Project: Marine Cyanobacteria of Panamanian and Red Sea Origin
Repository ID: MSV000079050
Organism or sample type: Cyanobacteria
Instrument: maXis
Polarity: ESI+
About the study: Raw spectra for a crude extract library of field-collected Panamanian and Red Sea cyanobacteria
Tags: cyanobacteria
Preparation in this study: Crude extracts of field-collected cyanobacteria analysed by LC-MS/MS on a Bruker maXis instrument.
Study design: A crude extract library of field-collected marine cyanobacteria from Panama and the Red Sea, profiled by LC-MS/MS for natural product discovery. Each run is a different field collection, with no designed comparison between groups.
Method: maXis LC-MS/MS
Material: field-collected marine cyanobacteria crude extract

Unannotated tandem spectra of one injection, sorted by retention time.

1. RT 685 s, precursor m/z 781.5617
above 50% of base peak	391.282; 413.267
10-50%	392.285; 414.269
below 10%	279.155; 301.141; 302.141; 393.293; 415.272; 431.277

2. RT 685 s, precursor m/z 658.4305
above 50% of base peak	658.428
10-50%	246.149; 292.154; 486.284
below 10%	219.142; 228.137; 274.145; 426.259; 598.406; 599.419

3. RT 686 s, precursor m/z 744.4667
above 50% of base peak	744.464
10-50%	272.158; 300.157; 318.169; 336.179; 374.213; 379.216; 624.420; 684.448; 685.462

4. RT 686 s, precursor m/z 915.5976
above 50% of base peak	259.169
10-50%	260.172
below 10%	203.107; 261.178; 413.264; 539.257; 803.468; 804.480; 841.527; 897.580

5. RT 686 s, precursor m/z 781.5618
above 50% of base peak	391.283; 413.267
10-50%	301.140; 392.285; 414.269
below 10%	189.014; 279.154; 302.144; 393.289; 415.270

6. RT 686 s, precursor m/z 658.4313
above 50% of base peak	658.429
10-50%	246.149; 274.144; 292.155; 486.281
below 10%	228.138; 310.166; 314.136; 546.305; 598.406

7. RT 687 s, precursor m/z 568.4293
above 50% of base peak	266.139; 476.364; 568.426
10-50%	145.100; 197.133; 202.122; 220.131; 248.127; 267.146; 460.266

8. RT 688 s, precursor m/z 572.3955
above 50% of base peak	572.392
10-50%	202.122; 400.246
below 10%	220.133; 248.127; 266.140; 288.120; 460.265; 512.372; 569.427

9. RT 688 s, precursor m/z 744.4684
above 50% of base peak	744.466
10-50%	254.151; 300.162; 318.171; 336.183; 379.222; 491.348; 624.416; 684.447; 685.464

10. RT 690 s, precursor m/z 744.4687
above 50% of base peak	744.465
10-50%	254.151; 300.162; 318.172; 336.185; 379.223; 491.343; 551.371; 685.469
below 10%	624.422

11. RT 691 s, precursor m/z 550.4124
above 50% of base peak	248.129; 266.139
10-50%	174.126; 175.111; 193.120; 202.123; 220.132; 249.132; 267.141; 378.264

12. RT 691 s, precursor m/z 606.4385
above 50% of base peak	606.435
10-50%	146.118; 190.126; 217.122; 235.130; 258.148; 276.162; 322.165; 336.180
below 10%	434.287

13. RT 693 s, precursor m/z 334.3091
above 50% of base peak	334.309
10-50%	321.316; 332.334
below 10%	153.134; 167.142; 184.166; 214.947; 240.271; 253.950; 319.295

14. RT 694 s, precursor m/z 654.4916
above 50% of base peak	654.491
10-50%	274.146; 292.157; 312.325; 313.331; 314.333; 486.355; 538.402
below 10%	341.215; 651.457

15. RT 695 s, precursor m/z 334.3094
above 50% of base peak	334.308
10-50%	332.333
below 10%	91.054; 100.073; 121.098; 240.269; 303.305; 304.232; 332.151

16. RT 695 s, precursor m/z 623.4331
above 50% of base peak	312.327
10-50%	313.329; 347.220
below 10%	147.117; 278.138; 314.330; 315.196; 316.198; 348.226; 623.431

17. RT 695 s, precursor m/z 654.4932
above 50% of base peak	654.490
10-50%	223.137; 247.131; 274.143; 312.330; 313.328; 487.311; 651.467; 652.472
below 10%	369.223

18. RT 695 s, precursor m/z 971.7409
above 50% of base peak	971.740
10-50%	100.113; 154.121; 373.307; 486.353; 560.427; 939.718; 940.720
below 10%	745.571; 968.622

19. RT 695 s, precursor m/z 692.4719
above 50% of base peak	692.471
10-50%	284.145; 390.251; 520.326; 535.270; 689.370; 689.508
below 10%	182.083; 632.449; 690.366

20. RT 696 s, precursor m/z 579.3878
above 50% of base peak	577.369; 579.389
10-50%	264.269; 465.248
below 10%	292.156; 391.185; 467.258; 551.290; 569.875; 577.537

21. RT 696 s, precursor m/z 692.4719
above 50% of base peak	692.470
10-50%	200.096; 211.059; 450.282; 520.324; 632.447; 633.458; 689.367; 689.514
below 10%	580.343

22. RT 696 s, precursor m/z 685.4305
above 50% of base peak	685.426
10-50%	357.205; 399.212; 400.218; 417.227; 418.233; 459.234; 535.262; 683.437
below 10%	477.318

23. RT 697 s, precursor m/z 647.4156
above 50% of base peak	334.309; 647.414
10-50%	235.132; 263.125; 281.137; 312.328; 335.313; 369.205; 645.417; 645.483

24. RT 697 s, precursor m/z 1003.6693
above 50% of base peak	1003.668
10-50%	313.108; 331.118; 377.124; 943.654; 999.763; 1000.703; 1000.772; 1001.614; 1001.708

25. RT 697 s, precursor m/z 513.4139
above 50% of base peak	513.412
below 10%	107.088; 237.219; 312.330; 413.273; 470.786; 495.438; 510.302; 511.269; 511.352

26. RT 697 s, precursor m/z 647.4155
above 50% of base peak	647.412
10-50%	235.133; 263.127; 281.136; 587.396; 645.489
below 10%	264.125; 288.122; 475.271; 644.474

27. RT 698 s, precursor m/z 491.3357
above 50% of base peak	491.335
10-50%	379.215
below 10%	117.081; 155.100; 335.247; 389.130; 489.336; 489.378; 489.431; 489.472

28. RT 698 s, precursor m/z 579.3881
above 50% of base peak	577.370; 579.382
10-50%	465.242; 466.244; 467.250; 558.603; 576.440
below 10%	124.015; 576.508; 577.279

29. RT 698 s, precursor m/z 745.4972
above 50% of base peak	745.496
10-50%	277.152; 295.166; 551.368; 663.495; 685.471
below 10%	492.350; 513.343; 573.345; 743.597

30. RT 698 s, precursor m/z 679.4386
above 50% of base peak	677.427; 677.493
10-50%	279.085; 505.275; 617.403; 679.437
below 10%	189.092; 297.100; 477.320; 566.302

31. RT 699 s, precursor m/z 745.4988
above 50% of base peak	745.494
10-50%	300.163; 399.222; 491.352; 551.367; 663.482; 685.474
below 10%	295.162; 318.176; 573.357

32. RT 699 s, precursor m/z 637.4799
above 50% of base peak	577.459
10-50%	205.134; 223.144; 269.150; 311.160; 423.279; 578.458; 634.471; 635.467; 637.477

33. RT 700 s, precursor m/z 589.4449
above 50% of base peak	589.442
10-50%	587.419
below 10%	128.103; 207.104; 549.281; 586.440; 586.477; 586.608; 587.471; 587.526

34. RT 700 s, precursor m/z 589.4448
above 50% of base peak	589.443
10-50%	587.408; 587.421
below 10%	186.085; 241.230; 245.169; 334.239; 336.333; 550.486; 587.527

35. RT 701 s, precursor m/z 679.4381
above 50% of base peak	677.423; 677.494
10-50%	279.084; 617.401; 679.435
below 10%	207.099; 233.081; 235.102; 237.074; 618.406

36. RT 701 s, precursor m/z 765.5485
above 50% of base peak	765.548
10-50%	265.108; 281.113; 283.119; 763.460; 763.522
below 10%	705.454; 761.586; 762.498; 762.599

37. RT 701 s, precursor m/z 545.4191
above 50% of base peak	545.417
10-50%	528.445; 543.391; 543.508
below 10%	255.232; 265.112; 293.143; 450.034; 486.356; 529.436

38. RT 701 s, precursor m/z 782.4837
above 50% of base peak	782.478
10-50%	146.117; 184.072; 347.219; 541.332; 779.519; 780.549
below 10%	392.277; 778.500; 778.546

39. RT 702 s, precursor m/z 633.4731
above 50% of base peak	633.471
10-50%	223.143; 465.328; 577.455
below 10%	269.153; 423.279; 520.281; 525.346; 578.461; 631.412

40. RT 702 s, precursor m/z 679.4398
above 50% of base peak	677.424; 677.496; 679.437
10-50%	187.073; 237.073; 239.090; 279.086; 617.401
below 10%	207.102; 233.085

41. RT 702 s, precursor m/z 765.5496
above 50% of base peak	765.550
10-50%	283.117; 763.453
below 10%	237.105; 245.082; 284.121; 311.296; 365.197; 482.391; 762.506

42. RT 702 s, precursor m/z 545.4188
above 50% of base peak	545.414
below 10%	135.114; 171.122; 177.120; 185.133; 191.184; 221.138; 293.138; 529.441; 543.387

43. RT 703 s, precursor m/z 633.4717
above 50% of base peak	633.469
10-50%	577.456
below 10%	109.094; 155.067; 223.141; 381.274; 465.336; 614.487; 630.437; 631.446

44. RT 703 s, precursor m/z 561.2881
above 50% of base peak	561.285
10-50%	473.205; 504.249; 505.253; 515.244; 516.247; 532.250; 533.252; 558.453; 559.396

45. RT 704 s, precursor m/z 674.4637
above 50% of base peak	239.092; 279.087; 674.456
10-50%	233.077; 235.093; 251.092; 562.334; 617.398; 672.452; 672.533

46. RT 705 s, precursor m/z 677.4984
above 50% of base peak	677.495
10-50%	239.091
below 10%	221.080; 233.080; 237.076; 251.089; 279.086; 617.398; 674.458; 675.464

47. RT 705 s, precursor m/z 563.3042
above 50% of base peak	563.300
10-50%	535.272; 561.285
below 10%	435.252; 436.253; 447.216; 461.237; 532.243; 533.244; 535.300

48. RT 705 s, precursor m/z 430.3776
above 50% of base peak	430.376
10-50%	135.120; 159.116; 175.111; 177.161; 393.347; 411.361; 426.364; 427.366; 428.369

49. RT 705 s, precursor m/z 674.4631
above 50% of base peak	674.459
10-50%	233.081; 237.077; 279.084; 293.169; 562.330; 617.405; 671.464; 672.440; 672.540

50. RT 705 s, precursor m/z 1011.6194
above 50% of base peak	1011.614
10-50%	1009.591
below 10%	185.110; 303.129; 377.210; 515.242; 591.387; 734.417; 1008.640; 1008.703

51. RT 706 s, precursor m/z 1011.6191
above 50% of base peak	1011.616
10-50%	146.116; 1009.594
below 10%	319.100; 383.127; 565.232; 591.385; 592.407; 822.441; 1008.494

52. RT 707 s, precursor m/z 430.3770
above 50% of base peak	430.375
10-50%	105.069; 147.119; 149.137; 157.099; 173.158; 175.112; 393.347; 411.364; 427.393

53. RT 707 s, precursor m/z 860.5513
above 50% of base peak	858.534; 860.546
10-50%	360.180; 372.179; 400.176; 743.462; 799.498; 799.544; 800.527; 801.525

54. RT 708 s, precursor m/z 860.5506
above 50% of base peak	860.547
10-50%	332.186; 344.182; 360.178; 798.517; 800.527; 801.531; 858.530
below 10%	314.175; 434.250

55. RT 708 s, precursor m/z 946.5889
above 50% of base peak	591.385; 946.586
10-50%	247.207; 404.208; 592.387; 593.398; 943.707; 944.569; 944.711
below 10%	422.213

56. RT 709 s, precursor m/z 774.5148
above 50% of base peak	774.511
10-50%	249.113; 295.117; 306.171; 334.163; 772.492
below 10%	288.160; 482.316; 713.484; 714.485

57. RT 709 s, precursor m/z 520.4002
above 50% of base peak	520.401
10-50%	250.146; 278.139; 296.146
below 10%	149.096; 163.112; 181.121; 191.107; 232.137; 271.158

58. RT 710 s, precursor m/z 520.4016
above 50% of base peak	520.400
10-50%	250.143; 278.141
below 10%	149.096; 190.125; 191.106; 251.144; 271.151; 296.147; 297.148

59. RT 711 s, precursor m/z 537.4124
above 50% of base peak	537.409
10-50%	255.154; 271.152; 397.295; 535.266
below 10%	121.062; 185.143; 222.144; 441.299; 522.524

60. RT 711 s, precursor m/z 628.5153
above 50% of base peak	142.061; 165.094; 177.108; 243.119; 485.339; 612.487; 625.300; 626.298; 626.400; 628.516
